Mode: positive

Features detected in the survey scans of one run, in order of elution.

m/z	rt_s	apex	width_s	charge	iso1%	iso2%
389.825	783	4.1e0	4	-	-	-
117.966	783	1.1e1	5	-	-	-
100.958	783	8.1e0	3	-	-	-
110.526	783	6.1e0	4	-	-	-
337.284	784	2.6e1	7	-	-	-
115.966	784	2.5e1	7	-	-	-
101.015	784	1.2e1	10	-	-	-
144.985	784	1.3e1	4	-	-	-
114.019	784	1.0e1	3	-	-	-
113.966	785	3.4e1	10	-	-	-
385.292	785	9.1e0	4	-	-	-
546.419	785	7.1e0	4	-	-	-
130.973	785	1.0e1	9	-	-	-
115.969	786	3.0e1	28	-	-	-
243.899	786	3.0e1	10	-	-	-
142.993	786	2.2e1	5	-	-	-
125.979	786	1.4e1	3	-	-	-
243.892	786	3.2e1	6	-	-	-
128.955	786	1.0e1	5	-	-	-
151.986	787	5.1e0	4	-	-	-
196.003	787	1.0e1	4	-	-	-
429.346	787	7.1e0	4	-	-	-
338.285	787	4.1e0	7	-	-	-
224.002	788	2.4e1	9	-	-	-
102.517	788	7.1e0	3	-	-	-
100.965	788	6.1e0	4	-	-	-
303.920	788	4.1e0	5	-	-	-
284.920	788	1.5e1	5	-	-	-
182.202	788	7.1e0	6	-	-	-
142.999	789	1.6e1	8	-	-	-
158.016	789	5.1e0	4	-	-	-
575.420	789	4.1e0	4	-	-	-
112.523	789	2.6e1	12	-	-	-
101.072	789	1.8e1	6	-	-	-
137.976	790	1.5e1	3	-	-	-
125.969	790	1.0e1	3	-	-	-
128.953	790	9.1e0	5	-	-	-
285.930	790	6.1e0	4	-	-	-
114.020	790	6.1e0	5	-	-	-
110.023	791	3.0e1	36	-	-	-
146.991	791	8.1e0	4	-	-	-
169.987	791	5.1e0	7	-	-	-
243.897	792	3.4e1	3	-	-	-
337.286	792	2.0e1	8	-	-	-
178.998	792	1.0e1	5	-	-	-
108.970	793	1.0e1	5	-	-	-
147.958	793	5.1e0	5	-	-	-
145.960	793	2.3e1	9	-	-	-
154.978	793	2.2e1	5	-	-	-
102.090	793	1.0e1	3	-	-	-
179.999	793	7.1e0	3	-	-	-
182.971	794	3.6e1	4	-	-	-
186.981	794	3.0e1	7	-	-	-
313.912	794	1.4e1	6	-	-	-
137.967	794	1.2e1	4	-	-	-
202.996	794	3.0e0	4	-	-	-
158.970	795	2.6e1	2	-	-	-
270.108	795	1.2e1	2	-	-	-
156.997	795	1.2e1	8	-	-	-
124.960	795	7.4e0	7	-	-	-
102.509	795	5.1e0	7	-	-	-
101.513	796	1.2e1	5	-	-	-
639.141	796	9.1e0	5	-	-	-
114.021	796	7.5e0	7	-	-	-
112.522	796	2.8e1	5	-	-	-
141.003	797	4.1e1	8	-	-	-
243.897	797	3.6e1	5	-	-	-
526.441	797	1.2e1	5	-	-	-
141.991	797	3.0e1	5	-	-	-
100.962	797	5.1e0	6	-	-	-
447.262	798	2.8e1	3	-	-	-
312.280	798	2.3e1	4	-	-	-
112.968	798	9.4e0	6	-	-	-
113.020	798	2.8e1	15	-	-	-
282.920	798	1.2e1	3	-	-	-
182.974	799	4.2e1	5	-	-	-
539.208	799	2.1e1	5	1	48	-
178.997	799	9.1e0	3	-	-	-
250.866	799	5.1e0	3	-	-	-
107.079	799	4.1e0	4	-	-	-
465.269	799	4.1e1	11	-	-	-
256.921	799	8.1e0	4	-	-	-
300.994	800	8.0e0	5	-	-	-
101.013	800	6.1e0	2	-	-	-
148.973	800	5.1e0	6	-	-	-
284.919	801	1.7e1	4	-	-	-
130.971	801	8.1e0	4	-	-	-
140.998	801	3.4e1	3	-	-	-
138.989	802	8.8e0	3	-	-	-
108.968	802	5.1e0	4	-	-	-
101.078	802	1.5e1	4	-	-	-
113.971	803	2.5e1	16	-	-	-
245.886	803	1.9e1	3	-	-	-
117.970	803	1.1e1	6	-	-	-
483.283	803	2.3e1	7	-	-	-
112.965	803	1.2e1	3	-	-	-
338.281	803	4.1e0	5	-	-	-
452.418	803	3.0e0	5	-	-	-
447.267	804	2.9e1	4	-	-	-
101.014	804	1.1e1	7	-	-	-
196.001	804	7.1e0	7	-	-	-
291.622	804	5.1e0	6	-	-	-
337.287	804	2.0e1	3	-	-	-
465.279	805	2.9e1	5	-	-	-
156.999	805	1.5e1	5	-	-	-
144.993	805	1.3e1	6	-	-	-
102.092	805	9.7e0	6	-	-	-
182.197	805	5.1e0	4	-	-	-
145.964	805	2.6e1	6	-	-	-
304.991	805	6.7e0	5	-	-	-
295.900	805	6.1e0	3	-	-	-
141.002	806	3.0e1	5	-	-	-
241.894	806	2.3e1	4	-	-	-
108.023	806	6.1e0	6	-	-	-
115.973	806	3.0e1	10	-	-	-
702.530	806	5.1e0	4	-	-	-
336.328	806	5.1e0	4	-	-	-
337.291	807	1.8e1	4	-	-	-
137.969	807	1.4e1	5	-	-	-
155.971	807	7.1e0	5	-	-	-
166.985	807	6.1e0	3	-	-	-
579.201	807	4.1e0	4	-	-	-
149.025	807	8.1e0	3	-	-	-
112.521	808	3.5e1	9	-	-	-
302.986	808	1.7e1	5	-	-	-
113.018	809	2.4e1	8	-	-	-
101.967	809	4.1e0	4	-	-	-
102.088	809	5.1e0	8	-	-	-
147.955	809	4.1e0	4	-	-	-
140.998	810	4.2e1	4	-	-	-
300.986	810	6.0e0	6	-	-	-
182.971	810	4.2e1	7	-	-	-
465.266	810	2.8e1	3	-	-	-
128.956	810	1.0e1	6	-	-	-
223.997	811	3.1e1	3	-	-	-
466.271	811	1.6e1	4	-	-	-
157.002	811	1.4e1	5	-	-	-
505.255	811	1.2e1	4	-	-	-
482.406	811	8.1e0	4	-	-	-
102.135	811	7.1e0	10	-	-	-
109.979	811	4.1e0	4	-	-	-
182.195	812	4.1e0	5	-	-	-
163.996	813	9.1e0	6	-	-	-
112.118	813	4.1e0	6	-	-	-
447.267	813	2.3e1	6	-	-	-
641.118	813	4.1e0	5	-	-	-
115.970	814	2.7e1	6	-	-	-
101.511	814	9.7e0	6	-	-	-
102.029	814	5.1e0	3	-	-	-
483.281	814	2.1e1	3	-	-	-
165.991	814	1.5e1	6	-	-	-
137.968	814	1.0e1	4	-	-	-
491.291	814	9.1e0	5	-	-	-
153.956	815	7.7e0	7	-	-	-
113.525	815	4.1e0	2	-	-	-
186.987	815	3.0e1	4	-	-	-
399.316	815	6.0e0	3	-	-	-
101.074	816	2.4e1	9	-	-	-
312.273	816	2.0e1	5	-	-	-
140.466	816	5.1e0	5	-	-	-
140.965	817	1.3e1	4	-	-	-
452.433	817	7.1e0	5	-	-	-
151.989	817	5.1e0	4	-	-	-
270.600	817	5.1e0	3	-	-	-
313.267	817	5.1e0	5	-	-	-
443.347	817	1.6e1	5	-	-	-
286.913	817	1.1e1	10	-	-	-
178.996	817	1.0e1	4	-	-	-
505.271	818	1.6e1	3	-	-	-
117.970	818	1.5e1	3	-	-	-
147.954	818	7.1e0	6	-	-	-
354.938	818	5.4e0	5	-	-	-
483.290	819	1.2e1	4	-	-	-
242.891	819	6.1e0	7	-	-	-
115.973	820	2.4e1	3	-	-	-
243.891	820	3.3e1	3	-	-	-
165.996	820	2.5e1	13	-	-	-
102.128	820	8.1e0	3	-	-	-
186.988	821	3.0e1	3	-	-	-
138.984	821	1.4e1	3	-	-	-
101.017	821	9.2e0	7	-	-	-
102.134	822	1.3e1	3	-	-	-
113.520	822	8.1e0	7	-	-	-
113.969	822	2.0e1	11	-	-	-
100.015	822	1.8e1	22	-	-	-
128.962	822	8.1e0	5	-	-	-
295.895	822	6.1e0	4	-	-	-
163.978	822	5.1e0	5	-	-	-
447.260	823	1.9e1	3	-	-	-
284.916	823	1.5e1	5	-	-	-
117.963	823	1.5e1	6	-	-	-
101.509	823	1.3e1	6	-	-	-
115.970	823	2.5e1	4	-	-	-
145.965	824	2.4e1	9	-	-	-
101.078	824	2.4e1	10	-	-	-
101.514	824	1.5e1	5	-	-	-
138.980	824	1.2e1	6	-	-	-
164.001	824	4.1e0	4	-	-	-
141.003	824	4.2e1	4	-	-	-
570.446	824	6.1e0	5	-	-	-
140.969	825	1.6e1	4	-	-	-
256.928	825	1.2e1	5	-	-	-
145.962	826	2.4e1	20	-	-	-
125.980	826	1.1e1	3	-	-	-
128.958	826	8.0e0	4	-	-	-
115.974	827	2.6e1	5	-	-	-
241.892	827	2.4e1	6	1	25	-
245.887	827	2.5e1	8	-	-	-
165.992	828	1.7e1	6	-	-	-
293.904	828	8.1e0	3	-	-	-
100.959	828	8.1e0	3	-	-	-
927.237	828	5.1e0	5	-	-	-
223.995	828	2.7e1	9	-	-	-
137.975	829	1.4e1	9	-	-	-
702.560	829	1.1e1	4	-	-	-
179.006	829	9.8e0	6	-	-	-
110.977	829	7.5e0	6	-	-	-
443.335	829	4.3e0	5	-	-	-
141.990	829	4.2e1	8	-	-	-
590.559	829	6.1e0	4	-	-	-
186.988	830	2.9e1	8	-	-	-
113.968	831	2.1e1	7	-	-	-
286.910	831	1.4e1	3	-	-	-
128.964	831	8.1e0	5	-	-	-
125.971	832	1.0e1	5	-	-	-
167.988	832	5.1e0	5	-	-	-
140.470	832	5.1e0	4	-	-	-
243.894	833	3.8e1	5	-	-	-
101.513	833	8.1e0	3	-	-	-
157.000	833	9.1e0	4	-	-	-
154.968	834	9.1e0	5	-	-	-
158.996	834	6.1e0	5	-	-	-
145.959	834	2.3e1	4	-	-	-
101.969	834	7.1e0	5	-	-	-
101.017	835	1.1e1	5	-	-	-
487.347	835	9.3e0	9	-	-	-
113.518	835	6.1e0	4	-	-	-
746.577	835	1.7e1	7	-	-	-
101.014	835	1.3e1	22	-	-	-
112.523	836	3.4e1	33	-	-	-
663.476	836	9.1e0	4	-	-	-
510.509	836	4.1e0	5	-	-	-
110.023	836	2.4e1	16	-	-	-
117.967	836	1.8e1	7	-	-	-
124.967	836	6.1e0	5	-	-	-
568.601	836	5.1e0	4	-	-	-
223.994	837	2.1e1	6	-	-	-
102.093	837	8.8e0	5	-	-	-
245.891	837	2.4e1	6	-	-	-
578.584	837	4.4e0	5	-	-	-
100.018	838	2.1e1	5	-	-	-
658.532	838	1.9e1	3	-	-	-
138.982	838	2.1e1	6	-	-	-
619.462	838	7.1e0	3	-	-	-
108.022	838	4.1e0	5	-	-	-
570.457	839	1.1e1	3	-	-	-
571.477	839	7.1e0	3	-	-	-
156.998	839	1.5e1	4	-	-	-
663.491	839	8.1e0	5	-	-	-
149.028	840	9.3e0	2	-	-	-
244.892	840	9.1e0	5	-	-	-
115.971	841	3.0e1	8	-	-	-
101.511	841	1.3e1	8	-	-	-
795.536	841	1.0e1	3	-	-	-
245.895	841	2.1e1	3	-	-	-
686.566	841	8.1e0	3	-	-	-
111.976	841	6.5e0	5	-	-	-
576.553	841	3.3e0	3	-	-	-
141.988	842	4.0e1	5	-	-	-
128.958	842	5.1e0	4	-	-	-
125.972	842	1.5e1	5	-	-	-
141.961	843	2.8e1	3	-	-	-
142.995	843	2.0e1	7	-	-	-
663.480	843	7.1e0	3	-	-	-
494.500	844	5.1e0	6	-	-	-
224.000	844	2.6e1	4	-	-	-
505.272	844	1.5e1	3	-	-	-
117.963	844	1.0e1	7	-	-	-
101.075	845	2.3e1	11	-	-	-
478.459	845	1.1e1	4	-	-	-
241.891	845	1.7e1	3	-	-	-
138.978	846	1.1e1	3	-	-	-
158.966	846	1.1e1	5	-	-	-
747.573	846	9.1e0	5	-	-	-
399.314	847	9.1e0	5	-	-	-
114.016	847	7.7e0	3	-	-	-
608.624	847	5.1e0	4	-	-	-
115.972	847	2.6e1	10	-	-	-
101.014	847	1.5e1	6	-	-	-
113.020	848	3.5e1	46	-	-	-
505.257	848	2.4e1	3	-	-	-
137.969	848	1.0e1	4	-	-	-
156.992	848	1.0e1	4	-	-	-
580.595	848	7.8e0	5	-	-	-
658.639	848	5.1e0	5	-	-	-
144.992	849	1.6e1	3	-	-	-
282.945	849	7.1e0	5	-	-	-
215.902	849	6.1e0	8	-	-	-
539.198	849	4.4e1	5	-	-	-
112.521	849	3.4e1	10	1	15	-
145.965	849	2.6e1	3	-	-	-
128.952	849	4.1e0	3	-	-	-
141.000	850	4.4e1	13	-	-	-
270.109	851	2.8e1	11	-	-	-
137.974	851	1.5e1	7	-	-	-
179.000	851	8.1e0	4	-	-	-
102.094	851	6.9e0	11	-	-	-
448.268	852	3.3e1	7	-	-	-
156.990	852	1.3e1	4	-	-	-
449.264	852	8.1e0	5	-	-	-
440.431	852	7.1e0	4	-	-	-
313.919	852	1.7e1	5	-	-	-
223.998	853	3.6e1	10	-	-	-
244.893	853	1.3e1	7	-	-	-
182.972	853	4.1e1	4	-	-	-
241.896	853	2.1e1	3	-	-	-
256.928	853	1.3e1	6	-	-	-
117.967	853	1.1e1	4	-	-	-
592.575	853	7.1e0	3	-	-	-
100.014	854	2.1e1	21	-	-	-
505.255	854	2.1e1	5	-	-	-
101.077	854	1.9e1	9	-	-	-
114.022	854	1.2e1	6	-	-	-
154.973	854	1.2e1	4	-	-	-
302.985	855	1.1e1	3	-	-	-
478.454	855	9.1e0	9	-	-	-
564.555	855	7.1e0	6	-	-	-
646.641	855	6.1e0	5	-	-	-
443.359	856	8.1e0	3	-	-	-
141.988	856	3.8e1	8	-	-	-
284.918	856	2.3e1	4	-	-	-
531.387	856	1.5e1	6	-	-	-
100.965	856	9.9e0	4	-	-	-
313.291	857	1.7e1	4	-	-	-
510.441	857	7.7e0	4	-	-	-
574.541	857	4.2e0	5	-	-	-
102.515	857	4.1e0	4	-	-	-
539.199	857	4.1e1	6	-	-	-
270.104	857	2.8e1	6	-	-	-
579.227	857	5.1e0	3	-	-	-
378.362	857	4.1e0	5	-	-	-
157.000	858	1.0e1	10	-	-	-
115.970	858	2.5e1	8	-	-	-
142.996	858	1.6e1	3	-	-	-
606.605	858	1.2e1	5	-	-	-
478.454	858	9.1e0	9	-	-	-
505.265	859	2.9e1	4	-	-	-
490.444	859	7.3e0	3	-	-	-
141.960	859	2.1e1	9	-	-	-
244.898	859	1.3e1	4	-	-	-
179.001	859	5.1e0	7	-	-	-
534.530	860	6.3e0	3	-	-	-
526.560	860	6.1e0	4	-	-	-
160.989	860	5.1e0	8	-	-	-
113.523	861	5.1e0	5	-	-	-
506.263	861	7.6e0	3	-	-	-
149.026	861	6.1e0	7	-	-	-
140.472	862	4.1e0	2	-	-	-
100.016	862	2.1e1	16	-	-	-
113.969	862	1.5e1	7	-	-	-
144.990	862	1.3e1	2	-	-	-
507.296	862	1.3e1	4	-	-	-
100.958	862	8.6e0	13	-	-	-
246.892	862	7.1e0	5	-	-	-
449.279	863	1.6e1	7	-	-	-
110.024	863	1.6e1	10	-	-	-
506.470	863	7.2e0	4	-	-	-
484.303	863	6.1e0	4	-	-	-
466.269	863	3.2e1	5	-	-	-
452.415	863	1.2e1	9	-	-	-
182.197	863	1.1e1	4	-	-	-
480.458	863	1.0e1	3	-	-	-
101.969	863	9.5e0	10	-	-	-
622.656	863	5.1e0	5	-	-	-
541.208	864	2.9e1	8	-	-	-
145.959	864	2.5e1	12	-	-	-
540.209	864	1.4e1	6	-	-	-
508.484	864	9.1e0	7	-	-	-
648.641	864	7.1e0	4	-	-	-
643.122	864	4.1e0	5	-	-	-
102.093	864	9.1e0	4	-	-	-
113.022	865	3.0e1	4	-	-	-
284.918	865	2.8e1	5	-	-	-
485.303	865	1.6e1	5	-	-	-
101.963	865	8.1e0	4	-	-	-
528.488	865	4.1e0	4	-	-	-
592.600	865	1.3e1	9	-	-	-
576.547	865	1.3e1	5	-	-	-
291.633	865	7.1e0	3	-	-	-
146.983	865	5.1e0	8	-	-	-
153.970	866	6.1e0	4	-	-	-
109.524	866	4.1e0	8	-	-	-
591.580	866	4.1e0	5	-	-	-
112.522	867	3.6e1	15	-	-	-
117.966	867	1.1e1	10	-	-	-
506.478	867	1.0e1	3	-	-	-
478.454	867	8.1e0	6	-	-	-
582.630	867	7.1e0	3	-	-	-
466.450	867	1.2e1	3	-	-	-
543.215	867	1.1e1	3	-	-	-
